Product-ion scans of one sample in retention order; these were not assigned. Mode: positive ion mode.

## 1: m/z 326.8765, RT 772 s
INTENSE (25-100%) at m/z 90.975 158.964.
MODERATE (5-25%) at m/z 80.948 92.981 135.005 158.925 171.061 184.891 186.097 190.902 211.092 228.894 233.899 233.914 234.904 235.900 243.885 256.892 258.895 260.940 261.892 263.887 266.100 271.170 279.910 286.911 302.926 325.160 325.269.
FAINT (0-5%) at m/z 107.995 159.962 192.876 212.051 221.869 264.893 284.837.

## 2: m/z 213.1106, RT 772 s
INTENSE (25-100%) at m/z 134.169 155.088 200.130.

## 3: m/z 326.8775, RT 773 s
INTENSE (25-100%) at m/z 90.975 158.966 261.895.
MODERATE (5-25%) at m/z 80.948 107.963 117.959 129.988 146.911 148.934 158.928 160.966 184.889 190.834 190.900 192.954 198.127 198.972 211.885 221.875 233.896 241.042 246.039 251.906 257.056 263.890 267.024 279.855 279.901 281.864 281.895 282.839 283.081 284.911 285.903 286.901 306.973.

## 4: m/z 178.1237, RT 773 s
INTENSE (25-100%) at m/z 119.048 178.124.
MODERATE (5-25%) at m/z 120.053 136.093 138.063 138.117 171.948.

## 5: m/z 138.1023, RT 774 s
INTENSE (25-100%) at m/z 80.947 138.100.
MODERATE (5-25%) at m/z 97.007.

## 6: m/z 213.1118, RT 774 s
INTENSE (25-100%) at m/z 213.113.
MODERATE (5-25%) at m/z 133.083 167.079.
FAINT (0-5%) at m/z 172.986.

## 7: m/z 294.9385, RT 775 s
INTENSE (25-100%) at m/z 90.975 158.963 226.951.
MODERATE (5-25%) at m/z 80.946 104.008 161.025 184.987 211.125 218.109 225.105 226.921 227.955 237.109 245.037 248.993 250.854 256.994 278.027 278.152 293.106.
FAINT (0-5%) at m/z 229.864.

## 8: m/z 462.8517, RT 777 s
INTENSE (25-100%) at m/z 90.976 158.963 226.950.
MODERATE (5-25%) at m/z 80.946 82.946 101.067 107.965 108.042 184.891 200.954 201.051 204.988 211.988 226.838 227.950 230.942 252.880 266.855 268.842 270.985 275.033 276.281 306.818 309.042 339.222 356.943 362.105 370.126 392.888 394.801 396.735.
FAINT (0-5%) at m/z 261.133.

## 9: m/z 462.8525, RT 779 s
INTENSE (25-100%) at m/z 90.978 158.964 226.952.
MODERATE (5-25%) at m/z 135.006 137.130 138.904 184.890 188.026 189.989 190.016 197.049 200.949 208.910 209.089 216.923 238.060 252.868 270.053 272.971 284.817 292.955 294.937 296.867 298.019 298.968 299.075 304.877 318.136 328.924 343.222 392.800 392.937 394.236 418.841 420.947 422.986.

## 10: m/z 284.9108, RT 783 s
INTENSE (25-100%) at m/z 80.948 216.924 218.916.
MODERATE (5-25%) at m/z 82.942 90.979 116.974 118.968 133.989 148.939 158.961 167.915 168.034 191.181 194.871 210.884 215.888 220.909 226.037 226.955 228.150 233.890 235.884 244.121 246.903 261.891 267.152 279.903 283.186.

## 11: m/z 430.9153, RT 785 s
INTENSE (25-100%) at m/z 90.976 226.950.
MODERATE (5-25%) at m/z 150.824 158.963 159.968 162.908 162.992 168.038 184.892 190.019 200.956 206.895 216.901 220.847 222.984 226.915 257.962 284.926 294.935 296.863 302.008 304.976 306.895 336.324 362.930 363.007 387.120 409.934 428.308 428.348 429.266 429.326.
FAINT (0-5%) at m/z 235.002 246.077 260.887 299.869.

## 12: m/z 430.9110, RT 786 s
INTENSE (25-100%) at m/z 90.978 158.964 226.952.
MODERATE (5-25%) at m/z 101.067 140.973 184.885 196.068 201.051 204.059 204.981 226.985 243.936 260.934 264.847 276.884 292.972 296.868 302.795 303.995 304.971 412.208 428.275 428.302 429.304 430.913.
FAINT (0-5%) at m/z 317.997 318.881.

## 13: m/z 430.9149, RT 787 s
INTENSE (25-100%) at m/z 158.964 226.951.
MODERATE (5-25%) at m/z 80.948 90.977 123.051 134.998 147.029 150.934 158.943 159.968 167.098 175.001 190.017 190.905 206.893 213.986 215.910 223.063 233.025 238.907 241.017 260.942 302.929 304.971 317.964 322.138 329.011 344.773 360.964 362.933 370.897 371.153 413.929 428.997 429.302.
FAINT (0-5%) at m/z 428.313.

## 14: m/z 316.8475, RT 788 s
INTENSE (25-100%) at m/z 80.947 82.943 90.975.
MODERATE (5-25%) at m/z 132.984 135.000 148.933 150.930 158.965 163.000 190.900 193.017 198.857 200.861 200.948 206.897 216.919 241.115 247.022 271.869 281.198 315.098.

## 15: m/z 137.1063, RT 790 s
INTENSE (25-100%) at m/z 137.105.
MODERATE (5-25%) at m/z 80.944 111.092 119.063.
FAINT (0-5%) at m/z 120.042.

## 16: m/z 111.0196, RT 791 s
INTENSE (25-100%) at m/z 88.002 97.009 100.011 106.012 107.010 109.014.

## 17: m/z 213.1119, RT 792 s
INTENSE (25-100%) at m/z 213.111.
MODERATE (5-25%) at m/z 130.087 146.074 165.069 171.090 174.091 175.108 195.125.

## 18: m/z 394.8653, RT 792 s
INTENSE (25-100%) at m/z 90.975 158.965 226.951.
MODERATE (5-25%) at m/z 80.947 82.944 91.036 163.998 167.043 168.039 190.907 216.922 225.877 227.953 258.870 258.954 268.800 268.959 269.133 276.802 282.825 284.966 288.861 325.027 328.825 336.152 336.974 354.006 354.978 375.999 393.208.

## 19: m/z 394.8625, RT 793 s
INTENSE (25-100%) at m/z 90.977 226.949.
MODERATE (5-25%) at m/z 80.947 82.945 107.966 140.070 142.904 151.016 158.965 184.892 189.010 190.010 200.977 223.858 224.820 224.977 253.109 256.818 256.966 258.825 268.864 273.207 325.022 327.996 330.993 349.180 393.203.
FAINT (0-5%) at m/z 393.282.

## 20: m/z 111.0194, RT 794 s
INTENSE (25-100%) at m/z 83.059 88.004 92.010 97.008 106.017.
MODERATE (5-25%) at m/z 93.016 98.009.

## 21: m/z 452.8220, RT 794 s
INTENSE (25-100%) at m/z 90.975 216.922.
MODERATE (5-25%) at m/z 80.942 134.998 140.067 148.937 158.934 158.961 168.038 190.023 190.969 198.864 201.075 204.083 217.091 218.892 218.938 220.812 226.942 226.966 243.939 249.903 252.869 280.919 284.779 284.954 306.818 321.097 366.913 381.884 386.102 386.980 397.245 408.951 450.998 451.246.

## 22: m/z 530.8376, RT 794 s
INTENSE (25-100%) at m/z 90.976 226.949.
MODERATE (5-25%) at m/z 80.946 132.989 133.982 158.963 162.995 170.029 176.991 179.104 184.864 200.952 206.894 216.908 227.949 228.951 230.985 244.081 264.849 268.849 270.980 271.152 296.901 298.970 306.970 307.011 320.949 325.995 330.774 336.921 344.742 358.967 362.925 394.887 463.841 503.064.

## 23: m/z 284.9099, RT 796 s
INTENSE (25-100%) at m/z 80.947 90.974 216.921.
MODERATE (5-25%) at m/z 82.944 115.966 138.982 151.199 158.962 168.036 192.873 210.878 218.921 220.869 230.894 243.878 243.908 245.876 246.908 256.898 261.900 263.843 265.256 279.898 281.906 283.054 283.102.
FAINT (0-5%) at m/z 219.049 262.900.

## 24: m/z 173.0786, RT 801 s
INTENSE (25-100%) at m/z 173.079.
MODERATE (5-25%) at m/z 130.063.
FAINT (0-5%) at m/z 150.975.

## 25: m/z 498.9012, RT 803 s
INTENSE (25-100%) at m/z 90.975 158.965 226.950 362.931.
MODERATE (5-25%) at m/z 80.948 82.942 101.070 117.959 123.051 162.998 168.051 184.890 206.898 216.924 217.923 228.943 235.908 242.832 248.957 265.861 283.090 288.941 293.869 294.945 296.875 297.978 302.811 320.880 321.199 334.965 335.839 346.787 352.811 430.906 432.989 495.830.

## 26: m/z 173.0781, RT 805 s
INTENSE (25-100%) at m/z 173.079.
MODERATE (5-25%) at m/z 90.979 130.062 131.065 131.080 133.935 143.971.

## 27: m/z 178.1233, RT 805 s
INTENSE (25-100%) at m/z 178.125.
MODERATE (5-25%) at m/z 104.991 119.049 136.917 138.124 139.949 145.984.
FAINT (0-5%) at m/z 101.096 160.099.

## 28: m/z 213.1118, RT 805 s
INTENSE (25-100%) at m/z 213.114.
MODERATE (5-25%) at m/z 130.087 132.069 143.991 155.118 156.987 172.082 173.095.
FAINT (0-5%) at m/z 112.076.

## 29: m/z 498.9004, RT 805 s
INTENSE (25-100%) at m/z 226.952 294.945.
MODERATE (5-25%) at m/z 80.947 90.973 101.072 136.010 158.962 162.994 170.031 184.893 206.893 209.901 216.921 227.948 238.118 243.936 252.880 255.132 257.054 261.950 284.827 298.860 298.968 299.017 328.878 332.834 333.044 340.841 358.880 362.921 363.840 369.113 430.924 433.004 455.072 497.112.

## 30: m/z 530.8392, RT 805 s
INTENSE (25-100%) at m/z 90.975 226.952.
MODERATE (5-25%) at m/z 80.933 80.950 110.988 135.005 158.961 163.002 184.884 192.899 200.946 216.927 227.961 242.932 246.810 295.226 296.868 306.250 318.787 325.932 359.868 362.939 370.869 372.018 377.127 394.103 403.036 418.897 460.964 462.877 465.784 485.815 487.837 490.804 493.132 527.449.

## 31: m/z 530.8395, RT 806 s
INTENSE (25-100%) at m/z 90.976 158.963 216.922 226.950.
MODERATE (5-25%) at m/z 80.947 106.954 128.951 140.010 162.998 167.924 184.889 189.049 190.873 208.894 215.923 244.073 267.146 270.980 285.950 288.857 291.982 296.865 298.966 313.884 325.812 325.991 328.935 349.002 362.919 378.865 403.016 460.851 482.865 527.713 528.964 529.335.

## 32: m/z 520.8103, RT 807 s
INTENSE (25-100%) at m/z 90.975 184.886 216.925 226.952 352.887.
MODERATE (5-25%) at m/z 82.945 104.011 132.984 151.095 158.962 162.998 188.026 190.903 207.234 219.066 270.970 280.897 288.944 296.106 298.972 299.127 308.813 319.149 331.159 350.978 354.933 363.077 382.950 383.022 383.204 383.256 387.174 388.110 388.845 480.362 519.277.

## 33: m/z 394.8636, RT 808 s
INTENSE (25-100%) at m/z 90.977 158.965 226.952.
MODERATE (5-25%) at m/z 80.949 87.022 135.000 184.890 190.024 202.989 227.944 242.861 246.888 266.851 286.806 287.326 304.259 308.888 324.808 327.807 347.792 351.999 378.230 393.202.

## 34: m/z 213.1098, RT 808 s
INTENSE (25-100%) at m/z 213.113.
MODERATE (5-25%) at m/z 97.100 168.988.
FAINT (0-5%) at m/z 172.067 172.086.

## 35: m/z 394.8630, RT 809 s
INTENSE (25-100%) at m/z 90.975 158.967 226.953.
MODERATE (5-25%) at m/z 80.946 146.917 151.012 162.997 168.035 199.985 235.133 235.910 327.004 349.926 379.320 380.329 392.246 392.792 392.976 393.198.
FAINT (0-5%) at m/z 184.883.

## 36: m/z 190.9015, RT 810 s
INTENSE (25-100%) at m/z 80.947 104.008 107.054 125.069 134.060 135.092 136.098 146.980 149.080 151.123 162.108 167.959 172.078.
MODERATE (5-25%) at m/z 133.064 163.103.

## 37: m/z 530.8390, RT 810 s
INTENSE (25-100%) at m/z 226.952.
MODERATE (5-25%) at m/z 90.973 98.917 135.007 158.963 163.001 190.057 192.911 206.892 216.928 217.926 243.942 249.104 261.132 267.047 269.866 283.005 299.048 306.887 325.997 342.780 362.931 365.215 393.011 393.979 402.709 405.160 415.006 472.001 482.727 482.907 510.354 528.930 529.240.
FAINT (0-5%) at m/z 159.965 394.209.

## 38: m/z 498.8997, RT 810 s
INTENSE (25-100%) at m/z 226.950.
MODERATE (5-25%) at m/z 80.924 90.972 158.965 208.892 216.924 218.922 267.823 298.971 337.798 384.832 429.000 430.740 430.919.
FAINT (0-5%) at m/z 210.888 296.854 362.926 363.896 382.890 433.019 436.957 460.901 491.825 497.025.

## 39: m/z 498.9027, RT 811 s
INTENSE (25-100%) at m/z 216.927 226.949.
MODERATE (5-25%) at m/z 80.947 82.945 90.977 122.931 158.961 161.019 166.991 170.029 192.902 204.872 208.953 220.874 222.862 228.952 234.889 238.987 262.924 264.854 269.156 284.812 286.992 294.938 296.872 330.955 355.118 362.930 388.843 424.041 427.070 429.166 430.913 496.821 497.284 497.315.

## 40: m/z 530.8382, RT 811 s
INTENSE (25-100%) at m/z 158.962 226.949.
MODERATE (5-25%) at m/z 80.948 82.945 90.975 101.071 159.971 167.005 177.006 184.974 196.870 198.009 204.952 206.900 216.922 218.920 224.959 226.908 228.061 238.903 256.939 256.964 287.092 290.827 309.207 322.962 341.046 361.860 364.922 378.826 394.789 394.875 396.917 476.813 484.984 529.103.

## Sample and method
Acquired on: maXis
Run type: pooled QC
Title: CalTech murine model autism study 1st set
